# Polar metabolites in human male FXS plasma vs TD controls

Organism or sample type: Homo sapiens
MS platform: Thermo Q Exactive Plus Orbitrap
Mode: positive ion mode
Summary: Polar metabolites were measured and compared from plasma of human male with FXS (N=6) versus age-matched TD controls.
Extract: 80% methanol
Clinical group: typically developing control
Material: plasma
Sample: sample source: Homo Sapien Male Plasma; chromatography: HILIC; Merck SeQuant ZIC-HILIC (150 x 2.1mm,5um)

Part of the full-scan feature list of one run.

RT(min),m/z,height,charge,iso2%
1.40,337.296,7.8e4,-,-
1.40,152.057,7.2e4,-,-
1.40,187.144,6.4e4,-,-
1.40,170.092,4.8e4,-,-
1.40,252.144,4.7e4,-,-
1.40,147.080,4.1e4,-,-
1.40,178.035,4.1e4,-,-
1.42,98.072,5.1e5,-,-
1.42,183.076,6.4e4,-,-
1.42,155.093,6.2e4,-,-
1.42,214.099,5.8e4,-,-
1.42,179.118,5.6e4,-,-
1.42,209.013,5.1e4,-,-
1.42,150.091,4.5e4,-,-
1.42,161.128,4.4e4,-,-
1.42,193.108,4.4e4,-,-
1.42,223.074,4.3e4,-,-
1.42,196.097,4.0e4,-,-
1.42,215.139,3.6e4,-,-
1.45,130.123,3.2e5,-,-
1.45,91.055,2.9e5,-,-
1.45,210.196,7.0e4,-,-
1.45,239.248,5.3e4,-,-
1.45,339.373,5.1e4,-,-
1.45,150.066,4.6e4,-,-
1.45,82.066,4.3e4,-,-
1.45,122.060,4.1e4,-,-
1.45,348.070,3.9e4,-,-
1.45,522.596,3.8e4,-,-
1.47,206.154,4.4e5,1,-
1.47,73.077,4.3e5,-,-
1.47,178.133,1.1e5,-,-
1.47,179.119,8.2e4,-,-
1.47,233.092,6.4e4,-,-
1.47,179.092,5.9e4,-,-
1.47,116.090,5.2e4,-,-
1.47,154.050,5.2e4,-,-
1.47,119.118,4.9e4,-,-
1.47,200.058,4.8e4,-,-
1.47,203.081,4.2e4,-,-
1.47,282.119,4.2e4,-,-
1.50,164.067,5.7e4,-,-
1.50,195.076,5.2e4,-,-
1.50,663.453,4.5e4,-,-
1.50,154.990,4.0e4,-,-
1.52,207.076,5.7e4,-,-
1.52,206.129,4.8e4,-,-
1.52,100.051,4.8e4,-,-
1.52,104.037,4.6e4,-,-
1.52,208.133,4.6e4,-,-
1.52,203.102,4.5e4,-,-
1.52,181.108,4.3e4,-,-
1.52,144.138,3.9e4,-,-
1.52,140.107,3.8e4,-,-
1.52,181.133,3.7e4,-,-
1.54,225.131,9.0e4,-,-
1.54,208.022,8.8e4,-,-
1.54,222.149,7.3e4,-,-
1.54,220.108,4.8e4,-,-
1.54,328.295,4.6e4,-,-
1.54,393.297,4.3e4,-,-
1.54,132.077,3.5e4,-,-
1.57,182.165,5.9e4,-,-
1.57,142.106,4.7e4,-,-
1.57,241.118,4.4e4,-,-
1.57,191.093,3.9e4,-,-
1.57,205.108,3.9e4,-,-
1.57,236.073,3.4e4,-,-
1.59,278.903,4.5e4,-,-
1.62,156.991,3.8e4,-,-
1.64,230.102,5.4e4,-,-
1.64,160.076,5.3e4,-,-
1.67,126.103,3.8e5,-,-
1.67,178.114,1.0e5,-,-
1.67,118.082,9.2e4,-,-
1.67,118.083,8.0e4,-,-
1.67,151.097,7.9e4,-,-
1.67,177.113,6.9e4,-,-
1.67,138.091,4.4e4,-,-
1.67,153.077,4.3e4,-,-
1.67,172.112,3.5e4,-,-
1.69,135.092,6.3e4,-,-
1.69,175.098,5.6e4,-,-
1.69,196.133,5.2e4,-,-
1.69,177.138,4.7e4,-,-
1.69,123.078,4.6e4,-,-
1.69,172.169,4.2e4,-,-
1.69,163.133,3.6e4,-,-
1.69,319.072,3.3e4,-,-
1.71,127.087,5.0e5,-,-
1.71,208.023,9.8e4,-,-
1.71,184.144,4.4e4,-,-
1.71,234.185,4.3e4,-,-
1.71,344.227,4.3e4,-,-
1.74,199.217,1.3e5,-,-
1.76,339.311,1.6e5,-,-
1.79,642.566,3.4e5,-,-
1.79,615.459,3.0e5,-,-
1.79,563.428,2.9e5,1,-
1.79,520.354,2.2e5,-,-
